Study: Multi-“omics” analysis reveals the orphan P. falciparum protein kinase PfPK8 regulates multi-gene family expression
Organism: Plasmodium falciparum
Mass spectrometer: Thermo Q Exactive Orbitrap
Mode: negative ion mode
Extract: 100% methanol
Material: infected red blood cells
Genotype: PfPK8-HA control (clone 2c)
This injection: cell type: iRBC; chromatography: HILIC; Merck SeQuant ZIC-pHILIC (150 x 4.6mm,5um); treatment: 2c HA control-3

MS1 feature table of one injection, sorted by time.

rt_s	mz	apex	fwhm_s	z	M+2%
1706	157.087	7.2e4	18	-	-
1706	327.180	7.1e4	9	-	-
1706	277.217	3.1e5	18	-	-
1706	743.545	2.2e5	14	-	-
1706	271.166	2.1e5	8	-	-
1706	455.324	1.9e5	19	-	-
1706	297.218	1.8e5	6	-	-
1706	401.256	1.7e5	24	-	-
1706	989.672	1.6e5	18	-	-
1706	264.160	1.4e5	25	-	-
1706	766.541	9.2e4	13	-	-
1706	114.932	9.1e4	22	-	-
1708	965.665	3.8e5	27	1	-
1708	513.831	3.6e5	8	-	-
1708	91.022	3.3e5	42	-	-
1708	677.376	2.3e5	6	-	-
1708	257.151	1.5e5	34	-	-
1708	230.210	9.1e4	13	-	-
1708	471.319	9.0e4	17	-	-
1708	219.175	8.3e4	8	-	-
1708	452.298	8.2e4	9	-	-
1708	383.230	8.0e4	16	-	-
1708	112.977	4.3e5	8	-	-
1708	273.207	3.9e5	23	-	-
1708	213.012	3.6e5	14	-	-
1708	248.080	3.1e5	20	2	-
1708	746.562	2.1e5	10	-	-
1708	112.996	2.0e5	6	-	-
1708	761.480	2.0e5	7	-	-
1708	250.145	1.9e5	7	-	-
1708	529.324	1.7e5	13	-	-
1708	267.233	1.5e5	14	-	-
1708	327.229	1.1e5	26	-	-
1708	340.224	6.9e4	13	-	-
1709	301.238	3.4e5	30	-	-
1709	230.155	2.9e5	13	-	-
1709	693.492	2.6e5	22	-	-
1709	205.867	2.6e5	16	-	-
1709	215.012	1.6e5	7	-	-
1709	112.833	6.6e4	28	-	-
1710	269.212	5.2e5	18	-	-
1710	253.217	5.1e5	25	-	-
1710	227.165	4.7e5	15	-	-
1710	595.419	3.6e5	20	1	-
1710	198.059	2.0e5	17	-	-
1710	723.503	1.7e5	17	-	-
1710	461.251	1.7e5	6	-	-
1711	713.474	4.5e5	44	1	-
1711	903.665	3.3e5	21	-	-
1711	309.174	2.1e5	11	-	-
1711	481.332	1.6e5	17	-	-
1711	760.515	7.5e4	9	-	-
1712	777.519	4.7e5	25	-	-
1712	229.156	3.3e5	36	-	-
1712	112.993	3.3e5	12	-	-
1712	451.396	3.1e5	5	-	-
1712	112.979	3.1e5	5	-	-
1712	482.331	3.0e5	14	-	-
1712	225.184	2.6e5	3	-	-
1712	211.145	2.2e5	29	-	-
1712	822.584	1.7e5	14	-	-
1712	690.507	1.7e5	9	-	-
1712	451.830	1.5e5	11	-	-
1712	378.265	8.3e4	19	-	-
1712	155.071	7.1e4	14	-	-
1713	203.869	2.7e5	19	-	-
1713	717.480	2.1e5	13	-	-
1713	255.277	1.9e5	13	-	-
1713	112.974	1.7e5	10	-	-
1713	473.281	1.7e5	15	-	-
1713	213.150	1.0e5	20	-	-
1713	199.161	8.9e4	18	-	-
1713	287.222	6.8e4	8	-	-
1714	297.243	4.4e5	24	-	-
1714	299.259	3.6e5	14	-	-
1714	490.306	2.4e5	24	-	-
1714	212.835	2.1e5	9	-	-
1714	657.419	1.7e5	21	-	-
1714	256.167	1.6e5	14	-	-
1714	114.941	7.7e4	22	-	-
1714	261.137	7.6e4	12	-	-
1715	205.160	3.6e5	26	-	-
1715	137.941	3.3e5	33	-	-
1715	468.327	2.2e5	8	-	-
1715	295.228	2.0e5	5	-	-
1715	313.164	2.0e5	5	-	-
1715	229.171	1.9e5	19	-	-
1715	198.186	1.7e5	11	-	-
1715	496.307	1.5e5	8	-	-
1715	701.512	1.5e5	16	-	-
1715	792.552	1.1e5	7	-	-
1715	239.202	6.2e4	15	-	-
1715	157.087	5.8e4	6	-	-
1716	112.977	3.8e5	12	-	-
1716	677.376	1.8e5	10	-	-
1716	225.137	1.3e5	5	-	-
1716	256.207	1.2e5	3	-	-
1716	199.180	8.7e4	6	-	-
1716	325.214	7.9e4	5	-	-
1716	471.262	6.9e4	7	-	-
